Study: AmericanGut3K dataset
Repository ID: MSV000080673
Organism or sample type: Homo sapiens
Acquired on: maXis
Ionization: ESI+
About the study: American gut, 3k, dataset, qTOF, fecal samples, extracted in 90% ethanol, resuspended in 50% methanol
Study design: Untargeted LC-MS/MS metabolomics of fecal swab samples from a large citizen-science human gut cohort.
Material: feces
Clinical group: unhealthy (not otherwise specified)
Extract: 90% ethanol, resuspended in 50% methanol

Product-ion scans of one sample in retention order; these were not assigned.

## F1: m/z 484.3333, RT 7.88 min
97.1003 4
133.0840 7
166.0868 5
171.1362 4
267.2670 5
311.2946 100
312.3000 16

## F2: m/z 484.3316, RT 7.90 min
89.0574 5
166.0914 4
188.1019 4
267.2686 6
311.2938 100
312.2974 22
481.3601 4

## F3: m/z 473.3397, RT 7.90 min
81.0697 4
89.0582 17
133.0846 24
177.1101 11
267.2641 4
311.2930 100
312.2971 21

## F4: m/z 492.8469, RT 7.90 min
89.0586 20
124.0828 5
133.0851 19
155.0985 5
177.1109 12
249.2556 4
311.2946 100
312.2987 25

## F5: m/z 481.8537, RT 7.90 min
89.0580 9
95.0863 7
101.0922 5
131.0677 4
133.0857 6
177.1121 6
221.1371 5
311.2945 100
312.2961 20
463.4016 5
466.3776 4
480.2957 11

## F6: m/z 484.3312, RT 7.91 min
81.0697 5
89.0585 5
95.0839 9
99.1146 5
109.1004 4
133.0841 11
144.0769 5
166.0924 5
267.2679 13
311.2937 100
312.2984 28
481.3505 6

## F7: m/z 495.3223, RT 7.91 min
80.0522 3
89.0591 16
124.0844 3
131.0661 3
133.0845 12
177.1129 4
177.1824 2
221.1331 3
311.2937 58
312.2975 18
495.3211 100

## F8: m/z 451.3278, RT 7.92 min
89.0574 30
123.1160 4
133.0851 33
177.1082 11
183.1705 7
311.2929 100
312.2973 28

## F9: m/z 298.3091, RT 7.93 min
117.0679 6
120.0515 5
139.1072 7
186.8527 9
191.0032 5
202.8687 4
214.2081 8
256.2643 83
257.2661 29
258.2689 6
264.2460 4
280.2983 7
281.0507 6
281.2428 5
298.3073 100

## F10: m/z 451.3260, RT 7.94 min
89.0585 28
96.0928 5
98.9808 5
131.0670 4
133.0838 20
155.1005 5
177.1128 22
183.1704 5
219.1252 7
267.2686 5
311.2940 100
312.2973 27
351.3452 4

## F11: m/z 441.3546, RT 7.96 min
97.0626 6
133.0860 4
141.1602 4
165.1625 4
238.0751 4
239.8645 5
267.2387 4
267.2743 5
311.2924 16
311.3413 4
312.2986 17
313.3017 5
316.0804 4
369.3058 3
383.3018 10
438.5107 17
439.2589 5
439.5036 7
441.3531 100

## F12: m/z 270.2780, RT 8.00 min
201.1662 10
228.8433 7
238.9054 5
270.2810 100

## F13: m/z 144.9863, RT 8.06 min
85.0401 4
121.9645 100
131.9621 61

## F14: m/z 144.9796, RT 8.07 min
121.9644 100
131.9617 53
144.9802 44

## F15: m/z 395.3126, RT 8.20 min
83.0829 4
109.1000 5
142.0099 5
147.1156 5
163.1402 5
174.1374 3
187.0136 4
195.1263 6
215.1022 5
236.9190 9
239.1737 4
282.2732 5
304.9948 4
319.2279 7
393.1814 6
393.2523 3
393.3057 11
395.3106 100

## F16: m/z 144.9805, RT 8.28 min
121.9648 100
131.9601 88
132.9581 5
144.9817 46

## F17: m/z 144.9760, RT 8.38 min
121.9651 100
122.9681 4
131.9603 51

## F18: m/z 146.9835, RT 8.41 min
123.9638 100
124.9693 7
131.9561 4
133.9591 52

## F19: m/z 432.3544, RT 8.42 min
98.9830 100
122.1024 8
123.1166 20
135.0834 10
135.1146 7
150.0979 10
153.1317 7
164.0838 9
167.0715 8
179.0054 16
189.0844 8
191.1074 24
194.9933 13
201.1324 8
204.1034 8
231.1393 7
267.1638 7
325.3071 10
369.2851 8
413.1989 8
414.3522 7
432.3596 36

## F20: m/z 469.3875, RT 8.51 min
108.0865 2
126.0212 2
240.1510 2
351.3208 2
356.2782 2
407.2391 2
429.8960 2
450.4276 2
453.6933 2
466.5361 33
467.2617 2
467.3341 37
467.4830 2
467.5372 23
469.3864 100

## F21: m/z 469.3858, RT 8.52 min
133.0866 1
155.0097 1
177.1089 1
179.1667 1
180.0099 1
311.2943 2
445.3085 2
465.8144 1
466.5347 28
467.1290 1
467.3362 19
467.5415 18
469.3843 100

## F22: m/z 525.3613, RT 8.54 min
95.0870 23
98.9834 23
101.0582 24
161.1155 17
186.1231 20
212.9917 17
218.0880 19
233.1717 20
283.0974 24
291.2115 31
294.2305 23
300.8974 19
311.2889 23
345.3475 43
407.3435 19
419.1532 18
459.8084 19
462.3636 25
488.3970 33
506.3642 52
522.5853 100
523.6008 23

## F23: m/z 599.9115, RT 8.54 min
75.0419 9
81.0316 12
81.0684 11
85.0991 8
87.0424 22
115.0763 8
133.0831 9
152.1585 9
189.1384 9
194.1737 8
200.1298 10
227.1994 100
228.2041 8
241.1723 8
346.3565 11
423.3934 8
433.9492 8
477.3996 10
553.3982 8
596.8784 20
597.3941 13
597.4243 16

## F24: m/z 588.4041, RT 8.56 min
85.1007 4
87.0469 4
89.0563 10
109.0984 5
115.1098 5
117.0906 12
133.0869 6
171.1332 6
177.1108 4
227.2003 100
228.2041 23
311.2871 5
465.4034 6
526.4152 5
585.4360 19
585.9006 8
586.4103 6

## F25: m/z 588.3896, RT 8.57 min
87.0420 5
117.0909 15
173.1519 5
175.1316 8
182.1605 5
183.1771 5
199.1292 5
227.2009 100
228.2041 18
255.2245 7
310.3062 9
311.2967 9
323.2123 4
359.2814 4
465.3967 5
564.2760 4
585.4352 8
585.9029 13
586.0524 8
586.3729 7
586.4156 11
588.3878 71

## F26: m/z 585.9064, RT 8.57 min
83.0835 8
89.0566 9
99.0825 5
117.0895 9
175.1315 17
176.1330 7
177.1126 15
183.1754 6
186.1039 5
199.1678 10
210.8117 5
227.1609 6
227.1979 100
228.1987 23
233.1724 5
255.2319 13
289.2932 6
333.1811 6
345.3487 7
348.2229 4
479.3244 5
583.4214 9

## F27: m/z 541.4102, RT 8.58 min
87.0432 7
117.0886 3
177.0839 4
199.1424 4
213.1448 6
227.2015 16
231.1970 8
244.1627 4
264.1693 3
282.2795 8
284.2975 4
299.2950 4
311.2933 4
313.2751 5
423.3671 4
458.3003 3
473.7595 3
487.3493 5
502.5096 3
538.5316 4
539.3991 4
541.4062 100

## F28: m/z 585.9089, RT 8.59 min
86.0598 10
117.0887 13
118.0953 7
151.1081 7
173.1509 11
175.1300 9
183.1753 7
199.1291 12
199.1695 19
227.2010 100
228.2020 27
233.1725 11
255.2386 10
257.1729 10
283.2681 7
291.2239 7
333.1947 7
345.3504 11
373.9734 7
419.3495 7
464.4117 8
465.4012 12

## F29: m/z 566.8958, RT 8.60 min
116.0719 5
121.0633 5
133.0812 11
175.1289 5
184.2071 5
199.1678 9
227.1995 100
228.2029 33
233.1641 5
255.2322 14
282.2782 24
283.2682 5
309.2774 11
309.3188 8
310.3038 5
311.3026 8
404.1808 5
480.2100 12
495.5674 4
563.3719 6
563.8279 5
564.5667 5

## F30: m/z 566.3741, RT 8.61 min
79.0528 3
95.0828 3
100.0837 3
117.0908 5
123.1175 3
157.1258 5
199.1672 4
227.2001 74
228.2007 5
229.2036 3
255.2333 4
281.2970 5
282.2756 15
309.3181 6
310.3094 13
311.2922 8
312.3162 5
461.4649 3
557.4590 4
563.9099 4
564.5211 4
566.3727 100

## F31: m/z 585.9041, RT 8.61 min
81.0290 15
86.0575 22
89.0558 13
93.0770 9
101.0585 9
109.1043 8
115.1102 20
117.0902 35
151.1447 9
159.0304 12
173.1492 23
175.1323 21
199.1687 10
227.1995 100
233.1783 15
268.8520 9
307.2544 9
307.8853 9
345.3532 9
415.1410 8
583.4179 13
585.9011 10

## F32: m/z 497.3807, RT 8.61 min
85.0992 4
97.1001 6
98.9809 3
116.9931 2
160.0794 5
161.0747 3
167.0568 3
168.0222 3
184.0730 3
207.2123 3
223.2209 3
237.2624 3
276.1238 2
276.2704 2
320.3409 3
359.3682 4
435.3588 5
486.9539 3
494.5677 45
495.3704 5
495.5697 26
497.3804 100

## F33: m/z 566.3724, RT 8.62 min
87.0418 8
95.0840 5
121.0673 5
171.1364 4
176.1425 4
183.1747 7
199.1675 4
227.2000 47
228.2033 8
282.2789 9
283.1803 4
284.2702 4
301.1981 4
310.3102 10
313.1632 4
327.3385 4
329.3209 5
341.1899 4
555.3876 4
563.8980 13
564.4003 7
566.3752 100

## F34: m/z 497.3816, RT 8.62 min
87.0455 9
97.0996 7
98.9814 14
113.0564 4
155.0174 3
160.0772 3
169.0495 3
185.1906 3
201.1670 3
244.2881 3
267.1594 3
267.1785 4
361.6914 4
394.4662 4
421.0795 3
438.7255 6
494.3583 3
494.5640 68
494.8487 4
495.3680 5
495.5688 32
497.3823 100

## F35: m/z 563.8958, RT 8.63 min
85.1030 7
111.1197 9
115.0768 12
133.0820 12
155.0958 7
183.1743 10
199.1731 9
227.1074 7
227.2003 100
228.2038 19
282.2784 20
283.2637 7
299.3068 11
309.3246 9
310.3103 21
311.2935 10
327.3345 16
560.4119 9
561.3340 20
561.3861 8
562.3231 15
563.8956 35

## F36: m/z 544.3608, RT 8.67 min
81.0285 8
89.0437 11
99.0810 16
102.0634 9
117.0920 19
137.1304 8
155.1404 7
176.1332 7
177.1181 10
183.1780 8
227.1983 84
229.1341 11
283.2603 16
311.2958 24
372.2382 8
377.2526 7
438.2354 8
447.2911 7
493.9986 14
526.3032 8
541.4294 18
544.3616 100

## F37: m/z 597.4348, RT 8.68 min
115.1105 1
117.0883 1
173.1525 1
311.2941 1
597.4344 100

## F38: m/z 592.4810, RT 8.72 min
81.0301 5
95.8730 4
117.0901 14
127.1079 5
171.1375 67
172.1378 9
173.1425 5
175.1345 5
195.7977 5
199.1717 38
200.1754 6
227.1990 33
228.2035 12
255.2316 100
256.2357 27
310.3094 13
311.2959 9
311.3136 9
327.3414 7
590.3593 7
592.4832 57

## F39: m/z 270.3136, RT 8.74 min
121.0980 7
168.0306 10
177.1602 7
252.8788 8
270.3171 100

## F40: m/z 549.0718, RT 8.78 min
97.0973 11
117.0891 100
137.1059 14
146.1106 19
171.1368 76
175.1308 33
176.1420 13
199.1699 33
213.1688 11
223.0582 13
223.1290 13
227.1997 65
233.1740 19
255.2328 51
256.2397 15
257.1744 12
282.2709 12
295.2191 13
313.2707 16
469.4615 11
546.5035 13
547.3383 11

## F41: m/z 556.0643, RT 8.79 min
115.0761 4
117.0887 18
186.1249 6
371.2292 5
553.4080 100
554.4142 50

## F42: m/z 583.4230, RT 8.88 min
89.0616 12
99.0764 9
117.0895 20
118.0830 9
168.1111 10
176.1345 11
239.1333 8
264.1880 11
264.2631 23
267.1287 8
283.2581 10
295.1933 17
309.2293 9
311.1950 9
457.3363 10
465.3961 9
562.5406 9
563.4977 15
577.9236 12
580.2666 12
581.4346 18
583.4210 100

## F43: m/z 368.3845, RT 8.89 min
95.0840 5
98.1044 6
117.0925 4
125.0967 7
144.1366 10
145.1128 8
145.1394 6
166.1555 6
167.0681 4
173.1144 3
175.1322 6
183.1870 4
184.1625 4
199.1848 3
237.0835 4
253.1924 6
313.2019 4
314.2882 4
349.3250 4
350.3445 4
366.3832 4
368.3872 100

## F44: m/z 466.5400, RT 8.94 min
85.0635 3
98.9840 14
129.0713 4
147.0632 3
157.0746 3
164.9090 3
222.0748 3
227.2002 3
228.2068 4
242.2818 3
267.1706 3
269.9915 3
347.3813 6
397.7805 3
421.3751 3
423.3295 4
448.3817 3
449.3416 3
459.6880 2
464.2767 3
464.3392 2
466.5338 100

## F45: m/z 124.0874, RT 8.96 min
82.9368 2
97.0641 2
124.0856 100

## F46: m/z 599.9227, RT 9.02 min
87.0436 33
101.0580 14
117.0888 38
200.1352 14
212.2073 15
227.2019 100
228.2037 24
255.2313 97
256.2368 21
267.1727 13
291.2225 23
311.2976 18
313.3288 14
321.2377 15
327.7048 12
333.1878 22
359.3603 12
458.4495 15
586.9276 18
596.6080 24
597.4573 17
599.9295 33

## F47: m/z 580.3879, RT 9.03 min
81.0291 11
101.0588 17
117.0894 28
157.1041 9
176.1450 10
186.1223 15
204.1461 9
209.1572 9
227.1995 44
233.1708 14
244.1695 10
255.2300 48
272.1375 9
273.1980 11
282.2789 10
296.2722 10
297.2968 9
310.3111 24
324.2896 30
389.2480 10
578.4344 11
580.3881 100

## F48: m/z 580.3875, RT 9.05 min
87.0447 7
87.0779 5
99.0744 6
175.1340 9
186.1242 11
215.1472 5
227.1948 13
244.1672 5
255.2320 9
282.2802 8
283.2874 5
297.2371 7
313.2767 5
324.2934 8
325.3091 7
341.3179 6
447.2976 5
563.5468 12
577.3865 6
577.9043 15
578.3976 5
580.3915 100

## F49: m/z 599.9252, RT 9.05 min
81.0275 21
87.0415 58
89.0605 24
108.0864 20
159.1038 24
167.0902 25
199.1639 33
227.1990 87
233.1782 27
255.2318 41
256.2336 45
272.1364 20
283.2662 31
317.2085 30
373.2344 21
399.3680 21
411.1632 22
485.3724 29
597.4363 54
597.4819 22
597.9856 28
599.9198 100

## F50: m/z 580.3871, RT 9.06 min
81.0288 4
117.0902 6
215.1482 3
227.1976 12
228.2023 4
255.2292 9
256.2317 4
277.2161 5
279.8650 4
280.2619 4
282.2800 11
295.2211 5
297.2982 4
310.3115 7
324.2936 5
360.2541 4
526.4385 3
564.5602 3
577.4235 3
578.3726 7
578.4304 3
580.3865 100

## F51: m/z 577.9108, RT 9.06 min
81.0285 34
81.0738 22
117.0880 77
137.1033 19
175.1313 51
186.1263 58
194.2073 24
195.8031 28
199.1671 28
227.2000 100
233.1746 42
255.2318 66
256.2329 24
277.2153 34
295.2191 36
313.1927 22
324.2828 24
329.1967 20
331.2271 26
371.2497 20
575.3981 81
577.9031 45

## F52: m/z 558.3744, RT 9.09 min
99.1149 5
118.0871 6
124.0848 14
157.1192 5
173.1700 8
183.1280 7
207.0712 5
227.2001 20
255.1987 5
255.2305 10
282.2702 5
293.2050 6
329.2119 8
373.1028 10
391.2054 6
392.4025 6
447.2742 14
548.6229 9
555.8880 6
556.3643 6
556.4265 6
558.3698 100

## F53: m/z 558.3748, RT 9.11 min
87.0434 25
89.0572 7
98.9829 6
124.0855 20
133.1089 10
158.1233 7
173.1427 5
175.1336 6
177.1070 5
184.8946 5
195.1452 7
227.2038 15
264.2782 5
315.2123 7
316.9365 7
447.2684 7
453.3125 6
457.2531 5
473.2658 5
513.9842 7
556.4337 7
558.3724 100

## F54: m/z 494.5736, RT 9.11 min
87.0417 9
89.9303 9
98.9837 100
133.0911 11
177.1126 7
187.0332 7
205.0367 7
242.2871 5
263.2104 7
267.1702 19
267.9930 7
283.2702 5
293.8182 6
323.8070 6
344.2440 6
435.3585 14
436.3716 16
455.3338 5
476.4758 4
477.8291 10

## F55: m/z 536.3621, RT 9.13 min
84.0442 6
88.0453 7
95.0843 7
100.0190 10
111.1122 7
177.1114 8
195.1735 7
198.9056 7
223.0598 14
242.2923 6
246.8138 6
257.8837 8
264.2003 7
281.2932 7
282.1440 8
282.2186 7
282.2805 100
283.2810 11
299.3098 8
347.1963 6
474.4152 8
534.3271 9

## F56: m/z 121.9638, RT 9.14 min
121.5659 6
121.9650 100
122.0718 6
122.0934 7

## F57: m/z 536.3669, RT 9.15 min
100.0724 9
180.8953 8
227.1300 8
227.2034 12
229.2005 15
238.2547 9
255.2301 13
281.2917 10
282.2768 100
283.2763 29
291.2841 9
299.2997 9
310.3190 10
331.0703 13
349.2715 12
377.3385 8
431.2024 9
474.2068 8
479.2909 10
502.4957 7
534.5840 10
536.3599 21

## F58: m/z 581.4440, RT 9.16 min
87.0788 2
101.0935 2
111.0731 3
151.1498 3
200.1221 2
225.9774 2
227.2099 5
245.1690 3
246.1941 3
280.2599 2
306.2008 3
310.3059 5
311.2862 5
341.3173 4
364.2049 3
367.3593 6
368.3620 3
476.8284 3
487.4757 3
578.4910 3
579.5435 10
581.4384 100

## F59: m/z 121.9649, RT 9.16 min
121.9635 100
122.0956 8

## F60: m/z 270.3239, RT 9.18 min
85.1021 100
158.0701 44
160.1103 34
163.1490 56
176.0884 32
193.1866 58
227.2509 34

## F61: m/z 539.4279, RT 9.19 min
117.0872 6
177.1104 6
205.1082 5
208.0306 5
215.1522 8
227.2026 5
230.1349 6
281.2941 7
282.2787 100
283.2797 11
285.2299 6
291.0710 10
299.3077 16
300.3010 8
310.2773 5
319.3289 5
512.0968 7
536.3553 8
536.6123 13
537.2321 7
537.5331 23
539.4323 75

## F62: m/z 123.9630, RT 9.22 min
82.9583 14
123.9634 100

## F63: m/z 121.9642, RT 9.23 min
121.9651 100
122.0962 4
